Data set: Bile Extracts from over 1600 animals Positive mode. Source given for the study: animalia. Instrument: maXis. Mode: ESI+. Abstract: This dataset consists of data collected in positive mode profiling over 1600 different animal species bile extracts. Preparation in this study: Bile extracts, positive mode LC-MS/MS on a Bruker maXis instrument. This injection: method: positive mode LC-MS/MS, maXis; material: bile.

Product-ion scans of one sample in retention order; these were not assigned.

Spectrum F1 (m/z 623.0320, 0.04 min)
> 25 %: [477.9896,540.0056,558.0170,623.0324]
5–25 %: [331.9532,393.9687,413.9761,415.9727,455.9879,475.9926]

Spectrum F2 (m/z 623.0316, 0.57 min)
> 25 %: [393.9693,477.9871,540.0065,558.0128,623.0336]
5–25 %: [331.9514,413.9777,415.9734,455.9858,475.9942]

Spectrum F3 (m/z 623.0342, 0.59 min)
> 25 %: [475.9937,477.9897,540.0059,558.0167,623.0341]
5–25 %: [331.9543,393.9700,413.9760,415.9728,455.9884]

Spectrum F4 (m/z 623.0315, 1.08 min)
> 25 %: [477.9895,540.0060,558.0177,623.0328]
5–25 %: [393.9704,413.9760,415.9732,455.9853,475.9910,541.0094]

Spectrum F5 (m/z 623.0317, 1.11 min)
> 25 %: [393.9705,475.9942,477.9888,540.0053,558.0182,623.0336]
5–25 %: [331.9532,413.9756,415.9708,455.9875]

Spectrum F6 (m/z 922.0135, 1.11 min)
> 25 %: [922.0138]
≤ 5 %: [277.1467,476.9784,565.9758,677.9508,678.0145,789.8170,789.9858,792.0096,808.0054]

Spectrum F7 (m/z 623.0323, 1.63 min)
> 25 %: [477.9906,540.0060,558.0167,623.0328]
5–25 %: [393.9702,413.9780,415.9727,455.9883,475.9941,541.0103]

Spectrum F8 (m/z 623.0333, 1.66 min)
> 25 %: [393.9697,475.9954,477.9890,540.0060,558.0175,623.0318]
5–25 %: [413.9762,415.9721,455.9877,541.0106]

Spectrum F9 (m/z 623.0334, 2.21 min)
> 25 %: [477.9899,540.0059,558.0176,623.0334]
5–25 %: [331.9531,393.9703,413.9779,415.9706,455.9893,475.9932]

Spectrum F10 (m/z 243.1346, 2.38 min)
> 25 %: [122.0571,150.0541]
5–25 %: [139.0386,148.0556,151.0605,154.0758,196.0534,197.1196,224.0591]
≤ 5 %: [113.0646]

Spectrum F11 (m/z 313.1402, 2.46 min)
> 25 %: [176.0730,204.0683,222.0748]
5–25 %: [114.0693,166.0530,209.1272,223.0739,250.0627,250.1517,279.1628]

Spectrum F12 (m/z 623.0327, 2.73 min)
> 25 %: [393.9706,475.9955,477.9880,540.0059,558.0192,623.0315]
5–25 %: [331.9521,413.9774,415.9708,455.9872]

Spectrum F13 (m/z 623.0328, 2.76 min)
> 25 %: [477.9878,540.0060,558.0171,623.0304]
5–25 %: [331.9534,393.9697,413.9742,415.9704,455.9840,475.9946]

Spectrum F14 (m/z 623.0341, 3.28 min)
> 25 %: [393.9722,477.9894,540.0069,558.0179,623.0326]
5–25 %: [413.9743,415.9712,455.9879,475.9923,541.0081]

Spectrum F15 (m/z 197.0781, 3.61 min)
> 25 %: [121.0258,149.0240]
5–25 %: [122.0286,136.0749,137.0542,150.0288,154.0693,167.0290,174.9706,175.9682]

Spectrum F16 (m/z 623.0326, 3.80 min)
> 25 %: [393.9697,475.9957,477.9888,540.0065,558.0172,623.0325]
5–25 %: [331.9553,413.9771,455.9857,541.0112]

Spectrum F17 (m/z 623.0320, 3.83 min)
> 25 %: [475.9925,477.9879,540.0063,558.0173,623.0330]
5–25 %: [331.9531,393.9684,413.9770,415.9706,455.9864]

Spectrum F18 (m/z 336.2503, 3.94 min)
> 25 %: [274.2224,292.2255,336.2501]
5–25 %: [157.0975,162.0576,244.9631,246.2146,274.1800,275.2025,293.2387]

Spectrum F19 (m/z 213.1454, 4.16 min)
> 25 %: [167.0594,185.0693]
5–25 %: [99.0626,140.0424,155.0779,168.0582,169.0005,186.0745,187.1192,205.0241]

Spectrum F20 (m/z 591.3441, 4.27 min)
> 25 %: [410.3005,422.3405,466.3328,591.3489]
5–25 %: [423.3338,425.2953,448.3180,467.3340,573.3450,574.3454]

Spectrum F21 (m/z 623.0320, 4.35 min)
> 25 %: [477.9880,540.0064,558.0187,623.0335]
5–25 %: [331.9542,393.9705,413.9776,415.9745,455.9870,475.9945]

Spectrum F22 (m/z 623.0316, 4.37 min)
> 25 %: [475.9947,477.9909,540.0061,558.0152,623.0323]
5–25 %: [331.9547,393.9704,413.9779,415.9732,455.9873]

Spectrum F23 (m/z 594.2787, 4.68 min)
> 25 %: [594.2772]
5–25 %: [148.0036,256.0148,538.2443,576.2646]
≤ 5 %: [238.0027,524.2724,542.2916,556.2668,578.3050]

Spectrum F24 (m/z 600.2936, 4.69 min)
> 25 %: [600.2925]
5–25 %: [226.0118,597.3024]
≤ 5 %: [148.0061,324.1364,562.2897,582.2865,594.2773,598.2036,598.2827]

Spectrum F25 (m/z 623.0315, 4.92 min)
> 25 %: [475.9938,477.9901,540.0054,558.0158,623.0308]
5–25 %: [331.9526,393.9698,413.9766,415.9725,455.9859]

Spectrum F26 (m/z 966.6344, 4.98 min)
> 25 %: [522.3249,523.3276,540.3353]
5–25 %: [504.3139,505.3144,524.3315,541.3376]
≤ 5 %: [126.0218,236.0574,542.3412]

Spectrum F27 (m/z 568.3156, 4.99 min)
> 25 %: [148.0029,504.3088,522.3249,544.3035,545.3066,562.3202]
5–25 %: [126.0231,201.1626,523.3308,563.3278]

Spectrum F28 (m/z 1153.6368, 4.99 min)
> 25 %: [522.3218,523.3300,540.3308,562.3159,580.3282,581.3374,602.3173,1081.6008,1082.5896]
5–25 %: [563.3167]

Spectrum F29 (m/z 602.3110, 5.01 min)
> 25 %: [602.3091]
5–25 %: [169.9864,226.0134,599.2831,600.2909]
≤ 5 %: [244.0283,341.2802,544.3143,560.2780,566.2993]

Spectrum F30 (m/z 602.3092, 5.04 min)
> 25 %: [602.3077]
5–25 %: [169.9881,226.0124,596.2963,600.2871]
≤ 5 %: [201.1612,227.0125,341.2752,576.2013,599.3130]

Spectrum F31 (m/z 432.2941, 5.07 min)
> 25 %: [136.0629,137.0449,253.1958,432.2998]
5–25 %: [109.0974,131.0843,145.1022,149.1296,173.1335,413.3008]

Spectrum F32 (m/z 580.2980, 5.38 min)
> 25 %: [148.0014,544.2997,560.2739,562.2824,578.2826,580.2957]
5–25 %: [542.2600,561.2725,563.2789,578.1990]

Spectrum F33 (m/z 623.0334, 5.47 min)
> 25 %: [477.9902,540.0073,558.0180,623.0320]
5–25 %: [331.9495,393.9704,413.9796,415.9700,455.9926,475.9913]

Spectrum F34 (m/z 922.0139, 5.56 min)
> 25 %: [922.0160]
5–25 %: [441.3214]
≤ 5 %: [127.0249,406.3444,407.3365,470.1420,471.3271,586.3154,587.3105,602.3168]

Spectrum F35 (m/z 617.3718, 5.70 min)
> 25 %: [199.0212,217.0335,393.9648,441.3266,442.3289,443.3423,455.9783,477.9813,540.0017,558.0104]

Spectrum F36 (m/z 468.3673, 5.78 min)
> 25 %: [184.0722,397.3088,398.3090]
5–25 %: [104.1047,145.0986,147.1187,159.1191,227.1780,289.2205,415.3112]

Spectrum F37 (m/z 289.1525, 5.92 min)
> 25 %: [104.1070,184.0724,190.9627,216.9732]
5–25 %: [124.9989,130.9992,149.0121,167.0246,185.0735,228.9781]

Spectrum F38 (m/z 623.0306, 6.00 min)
> 25 %: [455.9878,477.9874,540.0037,558.0174,623.0320]
5–25 %: [331.9509,393.9697,413.9774,415.9675,475.9905]

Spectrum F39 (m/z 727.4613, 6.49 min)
> 25 %: [727.4643]
5–25 %: [457.3338]
≤ 5 %: [123.0813,184.0685,279.2321,292.1916,293.2180,399.3058,435.2135,507.0063]

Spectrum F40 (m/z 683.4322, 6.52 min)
> 25 %: [683.4340]
≤ 5 %: [155.1290,173.0157,184.0758,270.1101,444.3181,447.2745,448.1635,457.3237,546.3619]

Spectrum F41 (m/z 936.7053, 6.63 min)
> 25 %: [104.1072,473.3004,532.3743]
5–25 %: [468.3218,468.3516,469.3395,473.2217,474.2875,510.3878,533.3760]

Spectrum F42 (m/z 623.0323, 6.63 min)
> 25 %: [477.9852,540.0056,558.0157,623.0327]
5–25 %: [393.9698,413.9682,415.9678,455.9833,475.9970,541.0100]

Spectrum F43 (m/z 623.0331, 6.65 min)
> 25 %: [477.9927,540.0059,558.0159,623.0330]
5–25 %: [331.9520,393.9712,415.9753,455.9885,475.9960,541.0095]

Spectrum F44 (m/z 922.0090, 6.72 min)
> 25 %: [922.0143]
5–25 %: [301.1373,532.3772]
≤ 5 %: [104.1039,473.3098,490.3238,510.3577,510.3985,677.9828,723.4462]

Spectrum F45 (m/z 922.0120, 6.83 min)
> 25 %: [922.0173]
5–25 %: [301.1453,302.1434,643.9990,645.0139]
≤ 5 %: [230.1490,343.2233,444.3271,484.1244,666.5162]

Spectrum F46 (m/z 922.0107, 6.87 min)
> 25 %: [922.0192]
5–25 %: [104.1060,301.1426]
≤ 5 %: [160.0407,244.1388,478.3486,532.3770,782.5799,789.9853,832.5490]

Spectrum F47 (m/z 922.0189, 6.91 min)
> 25 %: [922.0198]
5–25 %: [184.0674,196.8735,216.9179,301.1388,782.5408,827.4053]
≤ 5 %: [281.8456,302.1495,693.2525]

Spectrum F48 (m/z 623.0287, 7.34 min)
> 25 %: [475.9947,477.9900,540.0031,558.0181,623.0333]
5–25 %: [331.9553,393.9701,413.9779,415.9667,455.9868]

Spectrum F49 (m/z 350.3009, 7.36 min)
> 25 %: [350.3002]
5–25 %: [138.0862,184.0710,232.2165,263.1402,293.0886]

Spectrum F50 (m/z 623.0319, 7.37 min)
> 25 %: [475.9963,477.9829,540.0088,558.0200,623.0327]
5–25 %: [331.9512,351.9590,393.9677,415.9716,455.9881]

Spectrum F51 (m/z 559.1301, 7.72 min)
> 25 %: [559.1295]
5–25 %: [104.1053]
≤ 5 %: [162.0981,259.0295,285.0043,287.0172,301.0712,302.0631,346.9530,557.3373]

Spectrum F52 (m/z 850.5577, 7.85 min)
> 25 %: [146.9815,184.0764,599.5001,723.5005,782.5692]
5–25 %: [577.5004,577.5294,600.4938,783.5167,783.5775]

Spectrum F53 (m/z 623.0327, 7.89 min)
> 25 %: [477.9877,540.0034,558.0194,623.0299]
5–25 %: [393.9736,413.9780,415.9783,455.9804,457.9900,475.9925]

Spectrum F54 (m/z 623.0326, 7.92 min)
> 25 %: [393.9700,477.9857,540.0070,558.0175,623.0280]
5–25 %: [331.9523,413.9738,415.9689,475.9875,541.0065]

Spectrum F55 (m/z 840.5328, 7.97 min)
> 25 %: [184.0735]
5–25 %: [146.9824,185.0778,599.4969,600.5040,723.4897,782.5604,783.5384,783.5820]
≤ 5 %: [724.4877]

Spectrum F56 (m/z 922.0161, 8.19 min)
> 25 %: [146.9808,782.5659,783.5743,922.0087]
5–25 %: [184.0730,577.5054,599.5070,723.4902,782.4882,783.4932]

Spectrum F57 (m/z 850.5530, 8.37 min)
> 25 %: [146.9821,184.0737,577.5118,599.4982,723.4912,724.5024,782.5645,783.5735]
5–25 %: [164.9912,600.5159]

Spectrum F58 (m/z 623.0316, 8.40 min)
> 25 %: [475.9964,477.9874,540.0077,558.0202,623.0336]
5–25 %: [331.9511,393.9725,413.9785,415.9779,455.9822]

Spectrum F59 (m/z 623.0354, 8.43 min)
> 25 %: [413.9773,455.9832,475.9969,477.9883,540.0067,558.0174,623.0311]
5–25 %: [353.9516,393.9634,541.0077]

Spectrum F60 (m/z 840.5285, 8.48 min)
> 25 %: [146.9801,184.0715,782.5643]
5–25 %: [185.0704,226.9523,599.5017,600.4940,723.5049,724.4828,783.5634]

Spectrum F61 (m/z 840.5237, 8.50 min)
> 25 %: [184.0728]
5–25 %: [146.9851,185.0740,226.9513,577.5242,599.5077,723.5069,782.5715,783.5151,783.5829]

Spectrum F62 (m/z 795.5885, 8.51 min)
> 25 %: [146.9819,184.0737]
5–25 %: [185.0750,599.5044,723.4778,724.4949,782.5613,783.5601]
≤ 5 %: [750.5120,786.5884]

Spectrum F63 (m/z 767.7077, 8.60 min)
> 25 %: [184.0733,395.3468]
5–25 %: [396.3525]
≤ 5 %: [146.9810,186.0747,226.9548,397.3593]

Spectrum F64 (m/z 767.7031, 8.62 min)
> 25 %: [184.0707,395.3456]
5–25 %: [146.9823,158.9623,185.0694,186.0654,341.2944,395.2837,396.3563]
≤ 5 %: [627.5499]

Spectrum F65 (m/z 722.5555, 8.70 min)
> 25 %: [722.5550]
5–25 %: [184.0731]
≤ 5 %: [158.9649,200.9545,216.9241,270.9858,542.4801,719.4651,719.6190,720.6179]

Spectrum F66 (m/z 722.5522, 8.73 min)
> 25 %: [184.0729,722.5604]
5–25 %: [175.0384,200.9518,216.9274,218.9024,226.9389,298.2768,310.8926,448.9404]

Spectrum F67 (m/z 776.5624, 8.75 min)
> 25 %: [776.5641]
5–25 %: [184.0733]
≤ 5 %: [146.9799,185.0752,200.9437,346.2794,597.4964,599.4960,639.5790,721.4862]

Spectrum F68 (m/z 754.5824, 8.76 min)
> 25 %: [184.0730,276.2691,280.2640]
5–25 %: [276.2080,277.2695,294.2780,394.3294,510.5044,538.4974,539.4939]

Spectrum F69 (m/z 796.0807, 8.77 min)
> 25 %: [146.9791,184.0712]
5–25 %: [185.0757,216.9255,226.9529,599.4984,625.5135,751.5081,782.5760,783.5627]

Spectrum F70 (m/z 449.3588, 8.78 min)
> 25 %: [449.3605]
5–25 %: [447.3016]
≤ 5 %: [135.0058,169.1694,235.0431,313.2021,354.2700]

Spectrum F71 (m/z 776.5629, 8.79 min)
> 25 %: [184.0731,449.3564,776.5673]
5–25 %: [146.9822,184.0185,216.9258,226.9504,368.8824,450.3615,597.4879]

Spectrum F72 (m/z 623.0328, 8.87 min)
> 25 %: [393.9696,475.9904,477.9604,477.9924,540.0042,558.0133,623.0356]
5–25 %: [331.9454,413.9734,415.9697]

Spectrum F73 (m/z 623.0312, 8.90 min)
> 25 %: [477.9886,540.0042,623.0292]
5–25 %: [216.9233,331.9520,393.9698,413.9699,415.9697,475.9893,558.0144]

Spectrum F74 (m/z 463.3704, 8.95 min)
> 25 %: [463.3730]
5–25 %: [134.9991]
≤ 5 %: [146.0970,190.0383,242.8533,327.8395,460.2845]

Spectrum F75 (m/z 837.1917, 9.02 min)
> 25 %: [184.0730,226.9515,837.1920]
5–25 %: [146.9844,216.9180,301.0589,355.0625,599.5007,723.5049,782.5646]

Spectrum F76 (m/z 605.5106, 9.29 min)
> 25 %: [323.2539,605.5134]
5–25 %: [321.2347,323.1888,324.2591,325.2083,603.4876]
≤ 5 %: [321.2007,322.2353,603.4184]

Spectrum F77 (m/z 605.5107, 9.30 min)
> 25 %: [321.2358,323.2027,323.2506,605.5132]
5–25 %: [323.1718,324.2189,324.2588,325.2150,603.4324,603.5046]

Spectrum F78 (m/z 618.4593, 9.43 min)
> 25 %: [560.5022,561.5098]
5–25 %: [477.9893,540.0016,562.4940]
≤ 5 %: [393.9578,415.9782,455.9843,476.0043,560.3386]

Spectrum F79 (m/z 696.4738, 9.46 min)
> 25 %: [560.4982,561.5008]
5–25 %: [158.9609,216.9187,226.9475,560.3778,562.5064,569.3785]
≤ 5 %: [218.9192,299.1915]

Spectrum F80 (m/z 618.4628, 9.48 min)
> 25 %: [216.9237,327.2312,331.9549,393.9762,475.9985,477.9748,540.0103,558.0181,560.4973,561.5012]

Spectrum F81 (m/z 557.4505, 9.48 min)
> 25 %: [158.9609,216.9238,218.9236,226.9499,557.4545]
5–25 %: [95.0874,200.9554,208.8920,303.2067,311.2867]

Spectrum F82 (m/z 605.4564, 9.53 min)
> 25 %: [325.2099]
5–25 %: [200.9458,208.8920,216.9259,319.2229,323.1969,325.1521,326.2136,327.2328,605.4526]

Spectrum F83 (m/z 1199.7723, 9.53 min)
> 25 %: [1199.7737]
5–25 %: [1197.7643]
≤ 5 %: [420.8981,605.4333,731.4410,810.5846]

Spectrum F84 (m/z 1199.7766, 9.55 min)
> 25 %: [1199.7814]
5–25 %: [226.9532]
≤ 5 %: [227.9491,413.8214,430.9131,563.1237,605.4620,672.7994,809.6170,997.7803]

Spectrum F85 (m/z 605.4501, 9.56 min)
> 25 %: [325.2074]
5–25 %: [158.9689,200.9527,208.8791,218.9136,226.9603,323.1969,326.2012,327.2397,605.4557]

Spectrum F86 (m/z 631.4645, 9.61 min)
> 25 %: [327.2242,349.2104,350.2115]
5–25 %: [158.9628,226.9510,328.2248,562.4647,562.5096,563.5237,631.4670]

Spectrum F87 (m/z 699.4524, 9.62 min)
> 25 %: [226.9524,327.2288,349.2119,631.4698,632.4727,645.3651,646.3855]
5–25 %: [349.1597,350.2183,562.5139]

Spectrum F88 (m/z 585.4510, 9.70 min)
> 25 %: [585.4456]
5–25 %: [158.9594,176.0714,190.9234,226.9478,301.1832,301.2166,529.3909,530.3368,583.4800]

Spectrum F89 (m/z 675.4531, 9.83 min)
> 25 %: [325.2094,327.2263,607.4663,608.4726]
5–25 %: [200.9559,226.9449,326.2189,328.2275,609.4656]
≤ 5 %: [609.4280]

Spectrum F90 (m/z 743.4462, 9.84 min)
> 25 %: [325.2115,327.2253,607.4691,608.4777]
5–25 %: [200.9584,326.2169,328.2337,461.2911,462.3007,609.4716]

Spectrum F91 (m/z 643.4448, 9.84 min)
> 25 %: [325.2088,327.2272,607.4773]
5–25 %: [216.9226,226.9453,361.2820,585.4792,586.4895,607.3492,608.4725]

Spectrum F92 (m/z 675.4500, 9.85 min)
> 25 %: [200.9495,325.2066,327.2203,607.4628,608.4662]
5–25 %: [216.9224,226.9488,326.2162,328.2332,608.4237]

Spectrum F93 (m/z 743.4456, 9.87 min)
> 25 %: [200.9512,216.9222,325.2076,327.2266,607.4685,608.4460,608.4698]
5–25 %: [326.2193,685.4037,685.4385]

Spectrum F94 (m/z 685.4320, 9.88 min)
> 25 %: [685.4315]

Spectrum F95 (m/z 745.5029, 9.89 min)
> 25 %: [200.9499,325.2111,327.1963,327.2250,607.4680,608.4761,685.4310,686.4362]
5–25 %: [326.2114,328.2273]

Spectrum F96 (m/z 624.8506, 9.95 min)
> 25 %: [158.9620,216.9266,226.9512,622.0259]
5–25 %: [218.9216,413.9441,539.9831,540.0142,621.8882,623.0179]

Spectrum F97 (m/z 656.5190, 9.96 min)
> 25 %: [588.5311,589.5335]
5–25 %: [226.9472,327.2254,377.2385,590.5334]
≤ 5 %: [200.9510,313.2039,451.2491,588.3777]

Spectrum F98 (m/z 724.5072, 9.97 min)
> 25 %: [588.5339,685.4307,686.4313]
5–25 %: [327.2244,377.2405,589.5424,659.4948,685.3154]
≤ 5 %: [226.9523,686.3192]

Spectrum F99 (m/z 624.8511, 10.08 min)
> 25 %: [158.9652,216.9268,226.9521,622.0357]
5–25 %: [218.9213,477.9935,540.0146,558.0196,622.9648,623.0367]

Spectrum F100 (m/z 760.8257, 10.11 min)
> 25 %: [184.0714,216.9227,226.9508]
5–25 %: [158.9620,218.9157,287.9692,352.8994,362.9227,420.8802,430.9101]
